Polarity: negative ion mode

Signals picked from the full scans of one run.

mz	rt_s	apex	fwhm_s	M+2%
189.856	582	7.1e0	5	-
433.772	582	3.0e0	5	-
134.981	583	1.1e1	5	-
207.831	583	1.0e1	4	-
151.879	583	9.8e0	5	-
122.889	583	7.1e0	6	-
172.831	583	8.7e0	5	-
661.624	583	4.1e0	4	-
137.005	584	2.9e1	6	-
143.987	584	6.1e0	5	-
162.841	585	2.0e1	4	-
135.900	585	1.1e1	4	-
200.857	585	7.1e0	3	-
118.995	585	5.8e0	3	-
157.857	585	5.1e0	3	-
129.870	585	4.1e0	3	-
101.937	586	1.2e1	8	-
143.862	586	8.1e0	3	-
206.970	586	1.6e1	6	-
117.928	587	2.7e1	9	-
162.987	587	1.2e1	3	-
153.878	587	6.1e0	4	-
168.840	587	1.0e1	8	-
160.910	587	4.1e0	5	-
134.891	588	1.6e1	4	-
152.898	588	4.1e0	4	-
114.940	589	1.6e1	5	-
405.263	589	1.4e1	5	-
177.841	590	9.1e0	3	-
143.859	590	7.9e0	6	-
174.897	590	5.1e0	4	-
197.809	590	1.9e1	12	-
145.927	590	1.4e1	4	-
164.835	590	6.1e0	5	-
160.841	591	2.4e1	9	-
134.894	591	2.3e1	4	-
144.918	591	1.0e1	3	-
187.850	591	1.0e1	9	-
127.870	591	2.6e1	11	-
103.918	591	1.4e1	5	-
